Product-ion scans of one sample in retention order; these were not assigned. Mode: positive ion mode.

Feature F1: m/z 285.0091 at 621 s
80.947	6
149.019	33
266.999	6
268.978	100
269.978	22
270.957	8
285.009	98

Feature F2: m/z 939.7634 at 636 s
71.086	4
81.071	4
95.086	5
109.065	4
165.128	14
235.169	11
291.232	100
292.235	12
329.247	3
347.258	10

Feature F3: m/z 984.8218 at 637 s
95.086	4
165.128	9
184.074	46
185.077	5
235.169	7
291.232	100
292.235	15
329.248	4
347.258	13

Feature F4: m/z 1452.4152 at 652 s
112.896	20
114.893	8
139.915	8
149.019	33
167.056	38
225.044	42
239.095	97
274.970	100
285.009	12
299.062	80
344.978	8
355.069	27
359.029	63
575.503	9

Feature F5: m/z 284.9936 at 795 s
62.983	4
80.949	13
82.946	5
116.966	5
149.019	100
150.022	3
159.013	3
268.979	21
269.978	5

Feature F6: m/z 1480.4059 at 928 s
167.056	41
223.064	19
225.043	38
239.095	27
268.978	16
285.010	66
299.062	95
300.062	19
303.020	28
355.070	76
356.070	18
359.028	100
360.029	24
373.080	13

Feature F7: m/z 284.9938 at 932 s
62.983	4
80.949	12
82.946	4
104.993	3
116.966	4
149.019	100
150.022	4
159.013	3
268.979	15
269.979	3

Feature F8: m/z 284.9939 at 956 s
62.983	4
80.949	13
82.946	5
104.993	3
116.967	6
149.019	100
150.022	4
159.013	3
268.979	11

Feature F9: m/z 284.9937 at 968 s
62.983	4
80.948	12
82.946	5
104.993	4
116.967	5
149.019	100
150.022	4
159.013	3
268.978	7

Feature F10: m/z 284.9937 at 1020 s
62.983	5
80.949	12
82.946	5
104.993	3
116.967	4
149.019	100
150.022	4
159.014	4
268.978	3

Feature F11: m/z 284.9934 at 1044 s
62.983	5
80.949	12
82.945	4
116.966	6
149.019	100
150.022	4
159.013	3

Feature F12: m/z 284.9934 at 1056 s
62.983	4
80.949	11
82.945	5
116.966	5
149.019	100
150.022	3
159.013	5

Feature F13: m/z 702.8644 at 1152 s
89.060	4
90.977	17
149.019	4
158.964	35
226.952	100

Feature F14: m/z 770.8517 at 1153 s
69.034	5
90.977	16
149.019	4
158.964	28
226.952	100

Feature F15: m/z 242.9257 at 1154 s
68.092	4
68.096	4
90.977	39
106.951	45
107.967	100
155.975	3
177.957	15
200.973	5
215.081	3

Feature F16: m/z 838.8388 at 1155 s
90.977	12
158.964	15
226.952	100
362.926	6

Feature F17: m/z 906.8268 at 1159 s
90.977	11
158.964	15
226.952	100
294.939	3
362.927	10

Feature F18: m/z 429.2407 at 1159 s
70.066	4
90.977	83
91.058	5
116.071	20
158.081	8
158.964	100
167.056	3
226.952	23
352.285	5
359.029	5
370.296	11

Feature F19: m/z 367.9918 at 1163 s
96.922	37
158.959	11
164.921	100
197.061	15
198.954	13
232.908	40
238.002	10
239.009	25
250.916	9
264.988	75
283.000	16
285.069	11
324.001	14
327.078	27

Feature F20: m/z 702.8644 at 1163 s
90.977	15
158.964	32
226.952	100

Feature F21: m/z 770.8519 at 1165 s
90.977	15
158.964	28
226.952	100

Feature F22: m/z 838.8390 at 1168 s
90.977	11
106.951	3
158.964	16
226.951	100
362.927	6

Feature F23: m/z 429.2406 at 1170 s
89.060	3
90.977	85
91.058	6
116.071	14
158.081	6
158.964	100
164.920	7
167.056	4
226.952	24
294.878	4
352.286	3
359.029	6
370.295	8

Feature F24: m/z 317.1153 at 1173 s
90.977	41
98.103	4
98.109	10
120.003	12
133.982	3
134.019	28
135.003	15
164.920	56
180.894	100
220.989	12
221.920	11
238.897	13
256.264	7
266.893	64

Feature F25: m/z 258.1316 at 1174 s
86.097	4
104.107	100
105.111	4
125.000	7
155.068	11
171.063	31
184.074	7
258.132	5

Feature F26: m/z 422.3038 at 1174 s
68.984	7
80.949	56
82.946	26
89.060	13
90.977	100
96.922	3
133.086	9
149.019	19
158.964	53
164.920	12
216.923	16
218.920	8
226.952	11

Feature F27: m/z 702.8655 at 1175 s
90.977	19
106.951	3
158.964	34
184.073	4
226.952	100
288.922	4
294.877	5
362.863	8

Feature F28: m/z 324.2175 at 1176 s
67.978	40
80.949	20
90.977	11
98.108	13
164.920	17
180.895	21
180.907	8
186.912	84
204.923	100
206.973	11
239.009	9
254.900	23
264.988	20
299.062	5

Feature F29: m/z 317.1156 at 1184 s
68.076	25
90.977	51
120.004	15
134.019	34
135.003	26
164.919	37
164.931	10
180.894	63
202.978	11
220.988	38
238.898	20
250.916	26
256.264	10
266.892	100

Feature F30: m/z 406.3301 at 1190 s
80.949	18
82.946	6
89.060	6
90.977	100
107.967	8
164.920	22
176.962	9
220.934	10
278.900	6
360.324	66
361.326	16
406.328	16

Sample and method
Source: Mus musculus
Instrument: Q Exactive Plus
Study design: Neuro-2a cells were exposed to the neonicotinoids imidacloprid and acetamiprid at two doses, alongside untreated controls. Non-targeted lipidomics and metabolomics were used to assess changes in cellular profiles.
Treatment: acetamiprid
Strain: Neuro-2a
Material: cells
Dataset: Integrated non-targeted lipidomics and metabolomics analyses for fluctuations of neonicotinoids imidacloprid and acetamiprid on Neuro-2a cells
